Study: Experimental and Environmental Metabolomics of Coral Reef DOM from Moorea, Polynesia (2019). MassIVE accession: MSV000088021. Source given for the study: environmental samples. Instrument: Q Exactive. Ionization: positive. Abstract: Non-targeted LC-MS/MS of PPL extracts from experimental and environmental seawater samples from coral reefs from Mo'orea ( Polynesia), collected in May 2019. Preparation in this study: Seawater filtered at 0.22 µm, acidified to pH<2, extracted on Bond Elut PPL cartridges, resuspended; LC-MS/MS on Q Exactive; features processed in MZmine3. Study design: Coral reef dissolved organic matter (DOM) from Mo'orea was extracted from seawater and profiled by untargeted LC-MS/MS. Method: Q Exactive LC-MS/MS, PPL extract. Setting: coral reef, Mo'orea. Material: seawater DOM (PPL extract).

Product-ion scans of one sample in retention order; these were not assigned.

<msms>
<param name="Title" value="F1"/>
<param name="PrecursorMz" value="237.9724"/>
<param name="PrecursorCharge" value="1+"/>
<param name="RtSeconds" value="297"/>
<ms2>
<ion mz="82.0653" intensity="52"/>
<ion mz="83.0731" intensity="297"/>
<ion mz="110.0601" intensity="15"/>
<ion mz="111.0679" intensity="1000"/>
<ion mz="237.9724" intensity="315"/>
</ms2>
</msms>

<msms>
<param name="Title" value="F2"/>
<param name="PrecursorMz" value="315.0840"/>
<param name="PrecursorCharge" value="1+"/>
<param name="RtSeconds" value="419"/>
<ms2>
<ion mz="81.0701" intensity="98"/>
<ion mz="93.0700" intensity="100"/>
<ion mz="95.0492" intensity="84"/>
<ion mz="95.0858" intensity="115"/>
<ion mz="97.0650" intensity="74"/>
<ion mz="105.0700" intensity="84"/>
<ion mz="107.0857" intensity="87"/>
<ion mz="109.0649" intensity="86"/>
<ion mz="109.1013" intensity="86"/>
<ion mz="111.0807" intensity="68"/>
<ion mz="119.0853" intensity="100"/>
<ion mz="121.1013" intensity="84"/>
<ion mz="123.0806" intensity="70"/>
<ion mz="125.0963" intensity="62"/>
<ion mz="133.1011" intensity="84"/>
<ion mz="145.1014" intensity="84"/>
<ion mz="157.1016" intensity="91"/>
<ion mz="159.0811" intensity="67"/>
<ion mz="159.1172" intensity="79"/>
<ion mz="171.1167" intensity="116"/>
<ion mz="173.0962" intensity="75"/>
<ion mz="183.1172" intensity="84"/>
<ion mz="185.0965" intensity="69"/>
<ion mz="187.1118" intensity="64"/>
<ion mz="195.1174" intensity="91"/>
<ion mz="209.1329" intensity="105"/>
<ion mz="213.1276" intensity="69"/>
<ion mz="241.0975" intensity="110"/>
<ion mz="251.1428" intensity="92"/>
<ion mz="255.1382" intensity="87"/>
<ion mz="269.1545" intensity="126"/>
<ion mz="280.1632" intensity="74"/>
<ion mz="283.1086" intensity="86"/>
<ion mz="297.1555" intensity="134"/>
<ion mz="297.1812" intensity="126"/>
<ion mz="315.0848" intensity="1000"/>
</ms2>
</msms>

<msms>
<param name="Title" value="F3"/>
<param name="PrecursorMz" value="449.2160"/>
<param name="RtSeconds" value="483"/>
<ms2>
<ion mz="81.0702" intensity="118"/>
<ion mz="83.0494" intensity="61"/>
<ion mz="85.0649" intensity="86"/>
<ion mz="89.0599" intensity="143"/>
<ion mz="93.0701" intensity="107"/>
<ion mz="95.0495" intensity="89"/>
<ion mz="95.0857" intensity="118"/>
<ion mz="97.0648" intensity="68"/>
<ion mz="99.0440" intensity="89"/>
<ion mz="105.0699" intensity="76"/>
<ion mz="107.0856" intensity="163"/>
<ion mz="109.0650" intensity="81"/>
<ion mz="109.1014" intensity="105"/>
<ion mz="119.0858" intensity="91"/>
<ion mz="121.0647" intensity="84"/>
<ion mz="121.1010" intensity="105"/>
<ion mz="123.0801" intensity="98"/>
<ion mz="131.0856" intensity="80"/>
<ion mz="133.0864" intensity="85"/>
<ion mz="133.1016" intensity="126"/>
<ion mz="135.0805" intensity="80"/>
<ion mz="137.0962" intensity="67"/>
<ion mz="145.1016" intensity="94"/>
<ion mz="147.0806" intensity="67"/>
<ion mz="147.1170" intensity="90"/>
<ion mz="149.0961" intensity="81"/>
<ion mz="157.1010" intensity="85"/>
<ion mz="159.1169" intensity="76"/>
<ion mz="162.0222" intensity="71"/>
<ion mz="171.1173" intensity="99"/>
<ion mz="173.0966" intensity="70"/>
<ion mz="175.1118" intensity="73"/>
<ion mz="258.2215" intensity="70"/>
<ion mz="431.2007" intensity="95"/>
<ion mz="431.2525" intensity="71"/>
<ion mz="449.2139" intensity="1000"/>
</ms2>
</msms>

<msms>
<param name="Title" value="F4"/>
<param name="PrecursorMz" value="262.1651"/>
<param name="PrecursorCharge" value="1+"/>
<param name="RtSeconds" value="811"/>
<ms2>
<ion mz="84.9601" intensity="626"/>
<ion mz="97.0648" intensity="487"/>
<ion mz="126.0552" intensity="718"/>
<ion mz="220.1185" intensity="696"/>
<ion mz="227.1274" intensity="613"/>
<ion mz="238.9105" intensity="1000"/>
</ms2>
</msms>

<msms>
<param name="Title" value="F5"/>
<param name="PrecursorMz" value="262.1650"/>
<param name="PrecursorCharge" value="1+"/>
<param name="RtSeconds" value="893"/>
<ms2>
<ion mz="89.9690" intensity="689"/>
<ion mz="91.8925" intensity="634"/>
<ion mz="97.1015" intensity="894"/>
<ion mz="126.0553" intensity="1000"/>
<ion mz="181.0869" intensity="748"/>
<ion mz="206.0858" intensity="686"/>
<ion mz="208.9454" intensity="720"/>
<ion mz="244.0967" intensity="949"/>
</ms2>
</msms>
